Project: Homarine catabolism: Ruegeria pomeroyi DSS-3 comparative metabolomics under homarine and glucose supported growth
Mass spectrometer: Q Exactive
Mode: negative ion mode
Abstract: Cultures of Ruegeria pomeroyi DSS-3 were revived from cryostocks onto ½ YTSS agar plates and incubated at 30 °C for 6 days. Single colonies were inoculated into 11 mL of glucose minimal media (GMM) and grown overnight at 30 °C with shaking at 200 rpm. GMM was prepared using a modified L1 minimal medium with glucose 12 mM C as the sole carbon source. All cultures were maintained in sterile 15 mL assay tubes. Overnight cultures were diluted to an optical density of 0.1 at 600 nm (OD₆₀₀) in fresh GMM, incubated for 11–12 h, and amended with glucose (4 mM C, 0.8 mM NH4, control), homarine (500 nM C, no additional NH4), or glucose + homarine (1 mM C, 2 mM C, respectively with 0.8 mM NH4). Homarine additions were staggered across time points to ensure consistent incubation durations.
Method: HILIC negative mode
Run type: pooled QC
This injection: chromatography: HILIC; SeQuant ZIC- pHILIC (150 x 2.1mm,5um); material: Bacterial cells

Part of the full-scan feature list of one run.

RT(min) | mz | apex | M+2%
15.47 | 74.992 | 5.4e4 | -
15.47 | 82.960 | 4.7e4 | -
15.48 | 68.994 | 4.3e4 | -
15.48 | 117.045 | 3.4e4 | -
15.50 | 118.040 | 3.0e5 | -
15.50 | 121.051 | 2.6e5 | -
15.50 | 61.001 | 2.6e5 | -
15.50 | 131.035 | 2.5e5 | -
15.50 | 119.024 | 7.1e4 | -
15.50 | 183.067 | 5.2e4 | -
15.50 | 98.966 | 3.7e4 | -
15.50 | 188.057 | 3.5e4 | -
15.52 | 96.055 | 1.1e5 | -
15.52 | 112.998 | 1.0e5 | -
15.52 | 133.040 | 8.1e4 | -
15.52 | 93.019 | 3.3e4 | -
15.53 | 61.016 | 1.8e5 | -
15.53 | 293.176 | 8.9e4 | -
15.53 | 235.121 | 6.8e4 | -
15.53 | 178.933 | 4.8e4 | -
15.53 | 61.037 | 4.3e4 | -
15.55 | 210.059 | 1.0e5 | -
15.55 | 300.904 | 4.7e4 | -
15.56 | 112.039 | 4.8e4 | -
15.58 | 158.007 | 2.6e5 | -
15.60 | 94.029 | 6.9e4 | -
15.60 | 72.008 | 5.8e4 | -
15.60 | 264.899 | 5.0e4 | -
15.61 | 272.883 | 9.3e4 | -
15.61 | 174.961 | 5.2e4 | -
15.61 | 115.006 | 4.2e4 | -
15.61 | 182.931 | 3.5e4 | -
15.63 | 238.889 | 3.5e4 | -
15.63 | 128.009 | 3.4e4 | -
15.65 | 228.931 | 1.1e5 | -
15.65 | 226.899 | 4.6e4 | -
15.65 | 283.630 | 4.3e4 | -
15.65 | 105.935 | 3.3e4 | -
15.65 | 314.889 | 3.3e4 | -
15.66 | 194.939 | 1.3e5 | -
15.66 | 117.928 | 1.2e5 | -
15.66 | 274.897 | 3.5e4 | -
15.68 | 128.034 | 1.6e5 | -
15.68 | 198.078 | 1.0e5 | -
15.68 | 112.014 | 5.5e4 | -
15.68 | 193.072 | 4.8e4 | -
15.68 | 158.046 | 4.7e4 | -
15.68 | 152.917 | 3.9e4 | -
15.69 | 78.966 | 6.3e4 | -
15.69 | 284.268 | 6.1e4 | -
15.69 | 300.904 | 5.4e4 | -
15.71 | 76.987 | 6.7e4 | -
15.71 | 203.093 | 4.4e4 | -
15.71 | 61.009 | 4.0e4 | -
15.71 | 225.089 | 3.8e4 | -
15.73 | 191.093 | 5.1e4 | -
15.73 | 151.050 | 4.5e4 | -
15.73 | 313.931 | 4.0e4 | -
15.74 | 144.056 | 1.0e5 | -
15.74 | 94.003 | 6.8e4 | -
15.74 | 135.030 | 6.3e4 | -
15.74 | 127.050 | 6.2e4 | -
15.74 | 72.992 | 5.9e4 | -
15.74 | 216.089 | 5.9e4 | -
15.74 | 107.037 | 4.9e4 | -
15.74 | 179.057 | 4.5e4 | -
15.74 | 129.055 | 3.9e4 | -
15.74 | 112.039 | 3.9e4 | -
15.74 | 122.071 | 3.6e4 | -
15.76 | 61.016 | 2.4e5 | -
15.76 | 85.039 | 4.6e4 | -
15.76 | 174.078 | 4.5e4 | -
15.76 | 205.072 | 3.9e4 | -
15.76 | 110.024 | 3.6e4 | -
15.78 | 294.904 | 4.0e4 | -
15.79 | 204.913 | 7.7e4 | -
15.79 | 68.994 | 4.8e4 | -
15.79 | 226.900 | 3.8e4 | -
15.81 | 100.039 | 8.0e4 | -
15.81 | 84.989 | 4.7e4 | -
15.81 | 135.066 | 4.3e4 | -
15.81 | 151.062 | 3.6e4 | -
15.83 | 122.035 | 2.8e5 | -
15.83 | 66.008 | 2.5e5 | -
15.83 | 107.024 | 2.3e5 | -
15.83 | 65.997 | 2.0e5 | -
15.83 | 162.066 | 1.8e5 | -
15.83 | 93.008 | 1.5e5 | -
15.83 | 108.019 | 1.4e5 | -
15.83 | 69.008 | 9.8e4 | -
15.83 | 116.024 | 9.2e4 | -
15.83 | 140.045 | 8.2e4 | -
15.83 | 89.013 | 7.0e4 | -
15.83 | 76.003 | 7.0e4 | -
15.83 | 119.060 | 6.7e4 | -
15.83 | 160.062 | 6.4e4 | -
15.83 | 184.062 | 5.4e4 | -
15.83 | 120.019 | 5.4e4 | -
15.83 | 146.054 | 5.3e4 | -
15.83 | 210.078 | 4.9e4 | -
15.83 | 221.154 | 3.6e4 | -
15.84 | 233.924 | 5.2e4 | -
15.86 | 234.932 | 7.2e4 | -
15.86 | 283.637 | 4.3e4 | -
15.88 | 61.004 | 5.4e4 | -
15.88 | 258.921 | 3.7e4 | -
15.89 | 144.974 | 7.9e4 | -
15.89 | 117.091 | 4.7e4 | -
15.91 | 114.933 | 6.8e4 | -
15.93 | 262.907 | 7.4e4 | -
15.93 | 156.996 | 5.3e4 | -
15.93 | 99.925 | 5.3e4 | -
15.93 | 139.974 | 3.3e4 | -
15.94 | 61.017 | 2.1e5 | -
15.94 | 150.937 | 3.8e4 | -
15.99 | 195.905 | 1.0e5 | -
16.01 | 66.008 | 2.5e5 | -
16.01 | 115.014 | 4.6e4 | -
16.01 | 137.046 | 4.5e4 | -
16.01 | 151.050 | 4.0e4 | -
16.01 | 146.054 | 3.3e4 | -
16.03 | 166.956 | 9.7e4 | -
16.03 | 185.082 | 4.8e4 | -
16.04 | 128.034 | 1.6e5 | -
16.04 | 134.972 | 4.6e4 | -
16.04 | 226.899 | 4.1e4 | -
16.04 | 115.003 | 3.8e4 | -
16.08 | 174.078 | 5.0e4 | -
16.09 | 101.034 | 4.3e4 | -
16.11 | 151.062 | 5.5e4 | -
16.11 | 205.072 | 3.7e4 | -
16.12 | 88.003 | 1.4e5 | -
16.12 | 313.931 | 3.5e4 | -
16.14 | 61.001 | 2.1e5 | -
16.14 | 214.081 | 9.7e4 | -
16.14 | 238.889 | 4.2e4 | -
16.14 | 118.926 | 4.2e4 | -
16.14 | 336.898 | 3.5e4 | -
16.16 | 117.927 | 1.2e5 | -
16.16 | 310.902 | 6.4e4 | -
16.16 | 226.896 | 4.2e4 | -
16.17 | 116.958 | 5.0e4 | -
16.17 | 178.933 | 4.1e4 | -
16.19 | 204.089 | 3.7e4 | -
16.21 | 61.017 | 1.2e5 | -
16.21 | 61.026 | 4.6e4 | -
16.22 | 61.037 | 4.7e4 | -
16.22 | 129.055 | 3.5e4 | -
16.22 | 126.030 | 3.4e4 | -
16.24 | 209.009 | 1.1e5 | -
16.24 | 165.018 | 8.2e4 | -
16.24 | 92.032 | 3.9e4 | -
16.24 | 174.961 | 3.8e4 | -
16.24 | 196.903 | 3.6e4 | -
16.27 | 68.994 | 4.8e4 | -
16.27 | 117.091 | 3.8e4 | -
16.29 | 61.026 | 4.1e4 | -
16.30 | 61.004 | 4.9e4 | -
16.30 | 142.040 | 3.5e4 | -
16.32 | 173.082 | 8.9e4 | -
16.32 | 94.003 | 5.8e4 | -
16.32 | 204.088 | 5.3e4 | -
16.32 | 228.089 | 4.5e4 | -
16.32 | 151.062 | 4.3e4 | -
16.32 | 180.077 | 3.9e4 | -
16.35 | 244.906 | 5.6e4 | -
16.35 | 115.006 | 5.1e4 | -
16.35 | 139.974 | 3.4e4 | -
16.37 | 203.093 | 5.7e4 | -
16.37 | 174.078 | 3.7e4 | -
16.38 | 205.073 | 5.2e4 | -
16.38 | 294.904 | 4.8e4 | -
16.38 | 76.003 | 4.7e4 | -
16.38 | 213.088 | 3.4e4 | -
16.40 | 185.082 | 6.2e4 | -
16.40 | 146.054 | 4.1e4 | -
16.40 | 82.048 | 4.1e4 | -
16.40 | 137.046 | 4.1e4 | -
16.42 | 122.035 | 2.3e5 | -
16.42 | 118.941 | 1.5e5 | -
16.42 | 69.008 | 9.4e4 | -
16.42 | 178.061 | 5.5e4 | -
16.42 | 76.987 | 5.4e4 | -
16.42 | 72.992 | 4.4e4 | -
16.42 | 237.089 | 3.3e4 | -
16.47 | 61.014 | 5.8e4 | -
16.47 | 110.024 | 5.0e4 | -
16.47 | 196.062 | 3.8e4 | -
16.48 | 61.017 | 1.8e5 | -
16.50 | 292.891 | 4.0e4 | -
16.52 | 165.077 | 7.0e4 | -
16.52 | 161.082 | 6.3e4 | -
16.52 | 158.046 | 4.8e4 | -
16.53 | 105.045 | 3.0e5 | -
16.53 | 120.056 | 2.9e5 | -
16.53 | 131.035 | 2.7e5 | -
16.53 | 118.040 | 2.4e5 | -
16.53 | 107.024 | 2.3e5 | -
16.53 | 157.051 | 2.1e5 | -
16.53 | 133.051 | 2.0e5 | -
16.53 | 107.043 | 1.9e5 | -
16.53 | 175.062 | 1.7e5 | -
16.53 | 186.078 | 1.7e5 | -
16.53 | 147.067 | 1.5e5 | -
16.53 | 121.040 | 1.3e5 | -
16.53 | 162.066 | 1.3e5 | -
16.53 | 122.966 | 1.2e5 | -
16.53 | 177.077 | 1.1e5 | -
16.53 | 160.051 | 1.1e5 | -
16.53 | 172.062 | 1.0e5 | -
16.53 | 164.046 | 9.7e4 | -
16.53 | 216.089 | 8.8e4 | -
16.53 | 202.073 | 8.5e4 | -
16.53 | 166.061 | 7.8e4 | -
16.53 | 210.078 | 6.2e4 | -
16.53 | 150.030 | 5.9e4 | -
16.53 | 228.089 | 5.7e4 | -
16.53 | 226.895 | 5.1e4 | -
16.53 | 200.094 | 5.0e4 | -
16.53 | 191.057 | 5.0e4 | -
16.53 | 164.082 | 4.9e4 | -
16.53 | 180.077 | 4.0e4 | -
16.53 | 99.055 | 3.6e4 | -
16.55 | 201.078 | 7.1e4 | -
16.55 | 191.093 | 5.4e4 | -
16.55 | 178.061 | 5.2e4 | -
16.55 | 156.056 | 5.0e4 | -
16.55 | 126.030 | 4.4e4 | -
16.55 | 200.057 | 4.3e4 | -
16.55 | 243.100 | 4.3e4 | -
16.55 | 149.054 | 4.2e4 | -
16.55 | 99.925 | 4.2e4 | -
16.55 | 172.070 | 3.4e4 | -
16.56 | 68.994 | 4.7e4 | -
16.56 | 310.878 | 3.4e4 | -
16.58 | 188.939 | 9.4e4 | -
16.60 | 171.067 | 2.3e5 | -
16.60 | 90.008 | 1.1e5 | -
16.60 | 61.018 | 8.6e4 | -
16.60 | 184.062 | 7.7e4 | -
16.60 | 193.072 | 5.6e4 | -
16.60 | 107.037 | 5.1e4 | -
16.60 | 149.035 | 3.6e4 | -
16.60 | 162.030 | 3.4e4 | -
16.62 | 97.039 | 1.4e5 | -
16.62 | 183.067 | 5.3e4 | -
16.63 | 162.959 | 1.8e5 | -
16.63 | 298.913 | 4.3e4 | -
16.63 | 154.061 | 4.0e4 | -
16.66 | 174.066 | 5.3e4 | -
16.66 | 146.054 | 4.3e4 | -
16.66 | 230.104 | 3.6e4 | -
16.68 | 84.989 | 3.7e4 | -
16.70 | 284.268 | 4.7e4 | -
16.71 | 135.030 | 4.8e4 | -
16.71 | 310.878 | 3.5e4 | -
16.71 | 134.972 | 3.3e4 | -
16.74 | 66.008 | 2.6e5 | -
16.74 | 108.019 | 1.8e5 | -
16.74 | 104.024 | 5.1e4 | -
16.74 | 149.054 | 4.1e4 | -
16.74 | 151.061 | 3.3e4 | -
16.76 | 61.016 | 1.4e5 | -
16.76 | 132.019 | 3.7e4 | -
16.76 | 200.057 | 3.3e4 | -
16.78 | 180.957 | 3.6e4 | -
16.79 | 228.089 | 4.4e4 | -
16.79 | 142.040 | 3.3e4 | -
16.81 | 61.026 | 4.7e4 | -
16.81 | 61.027 | 3.4e4 | -
16.82 | 129.055 | 3.8e4 | -
16.82 | 328.879 | 3.8e4 | -
16.84 | 137.046 | 3.6e4 | -
16.86 | 165.018 | 4.5e4 | -
16.87 | 72.992 | 4.1e4 | -
16.89 | 61.017 | 1.5e5 | -
16.95 | 178.933 | 3.9e4 | -
16.97 | 214.081 | 9.0e4 | -
17.02 | 210.078 | 4.2e4 | -
17.02 | 200.094 | 4.0e4 | -
17.03 | 204.089 | 5.1e4 | -
17.05 | 98.955 | 4.6e4 | -
17.08 | 175.062 | 2.0e5 | -
17.08 | 76.003 | 5.3e4 | -
17.08 | 115.050 | 4.6e4 | -
17.08 | 151.062 | 4.3e4 | -
17.08 | 61.005 | 3.9e4 | -
17.08 | 158.046 | 3.3e4 | -
17.10 | 61.017 | 1.4e5 | -
17.10 | 292.892 | 4.0e4 | -
17.11 | 61.016 | 2.1e5 | -
17.11 | 117.091 | 3.8e4 | -
17.11 | 142.040 | 3.3e4 | -
17.13 | 222.914 | 1.1e5 | -
17.15 | 61.001 | 1.9e5 | -
17.16 | 228.089 | 4.0e4 | -
17.20 | 139.974 | 3.8e4 | -
17.21 | 184.062 | 4.7e4 | -
17.21 | 358.880 | 3.7e4 | -
17.21 | 126.030 | 3.4e4 | -
17.25 | 61.026 | 4.9e4 | -
17.26 | 115.075 | 1.7e5 | -
17.28 | 66.008 | 1.9e5 | -
17.28 | 61.017 | 1.7e5 | -
17.28 | 294.904 | 3.4e4 | -
17.29 | 84.027 | 4.6e4 | -
17.29 | 178.061 | 4.5e4 | -
17.29 | 151.061 | 3.3e4 | -
17.31 | 98.948 | 1.3e5 | -
17.31 | 93.008 | 9.5e4 | -
17.31 | 116.958 | 4.0e4 | -
17.31 | 107.037 | 3.9e4 | -
17.31 | 238.889 | 3.7e4 | -
17.31 | 159.030 | 3.4e4 | -
17.33 | 118.040 | 2.6e5 | -
17.33 | 108.055 | 8.1e4 | -
17.33 | 157.011 | 5.5e4 | -
17.33 | 160.062 | 3.9e4 | -
17.34 | 154.061 | 5.3e4 | -
17.34 | 226.893 | 4.4e4 | -
17.34 | 398.873 | 3.6e4 | -
17.34 | 129.055 | 3.6e4 | -
17.34 | 164.082 | 3.6e4 | -
17.34 | 200.057 | 3.5e4 | -
17.36 | 210.059 | 9.5e4 | -
17.36 | 200.094 | 3.9e4 | -
17.38 | 61.037 | 5.8e4 | -
17.38 | 123.860 | 3.3e4 | -
17.39 | 328.879 | 3.9e4 | -
17.41 | 61.014 | 8.0e4 | -
17.42 | 68.994 | 5.3e4 | -
17.42 | 84.989 | 4.7e4 | -
17.42 | 61.004 | 4.5e4 | -
17.42 | 283.630 | 3.6e4 | -
17.46 | 120.019 | 8.1e4 | -
17.46 | 84.019 | 8.1e4 | -
17.46 | 76.987 | 7.7e4 | -
17.46 | 100.945 | 5.3e4 | -
17.46 | 205.073 | 5.1e4 | -
17.46 | 126.030 | 4.6e4 | -
17.46 | 82.048 | 3.9e4 | -
17.46 | 94.040 | 3.7e4 | -
17.47 | 105.045 | 2.6e5 | -
17.47 | 110.035 | 2.3e5 | -
17.47 | 138.066 | 1.4e5 | -
17.47 | 144.056 | 9.6e4 | -
17.47 | 173.082 | 9.4e4 | -
17.47 | 165.077 | 6.9e4 | -
17.47 | 174.067 | 5.5e4 | -
17.47 | 72.992 | 4.2e4 | -
17.47 | 71.013 | 3.6e4 | -
17.47 | 146.054 | 3.5e4 | -
17.49 | 61.016 | 2.4e5 | -
17.49 | 183.067 | 5.3e4 | -
17.49 | 151.050 | 4.7e4 | -
17.49 | 142.040 | 3.9e4 | -
17.49 | 73.016 | 3.8e4 | -
17.49 | 174.078 | 3.7e4 | -
17.50 | 80.011 | 8.7e4 | -
17.50 | 98.955 | 3.9e4 | -
17.52 | 126.018 | 3.8e4 | -
17.52 | 230.104 | 3.4e4 | -
17.54 | 61.017 | 2.0e5 | -
17.54 | 164.082 | 4.6e4 | -
17.54 | 243.100 | 3.4e4 | -
17.57 | 185.082 | 4.5e4 | -
17.57 | 129.055 | 4.3e4 | -
17.57 | 237.089 | 3.7e4 | -
17.58 | 66.008 | 2.4e5 | -
17.58 | 107.024 | 2.4e5 | -
17.58 | 65.997 | 2.3e5 | -
17.58 | 95.024 | 2.3e5 | -
17.58 | 124.050 | 2.2e5 | -
17.58 | 130.040 | 2.1e5 | -
17.58 | 133.051 | 2.1e5 | -
17.58 | 98.024 | 2.0e5 | -
17.58 | 107.043 | 2.0e5 | -
17.58 | 99.019 | 1.7e5 | -
17.58 | 108.019 | 1.5e5 | -
17.58 | 149.046 | 1.4e5 | -
17.58 | 111.019 | 1.2e5 | -
17.58 | 90.009 | 1.1e5 | -
17.58 | 187.062 | 1.0e5 | -
17.58 | 202.073 | 9.9e4 | -
17.58 | 146.035 | 9.9e4 | -
17.58 | 161.046 | 9.6e4 | -
17.58 | 166.061 | 9.0e4 | -
17.58 | 116.024 | 8.1e4 | -
17.58 | 98.035 | 6.7e4 | -
17.58 | 191.057 | 6.5e4 | -
17.58 | 162.078 | 5.8e4 | -
17.58 | 191.093 | 5.7e4 | -
17.58 | 179.057 | 5.5e4 | -
17.58 | 193.072 | 5.5e4 | -
17.58 | 101.034 | 5.4e4 | -
17.58 | 203.057 | 5.1e4 | -
17.58 | 203.093 | 4.9e4 | -
17.58 | 61.026 | 4.7e4 | -
17.58 | 61.037 | 4.1e4 | -
17.58 | 176.046 | 4.0e4 | -
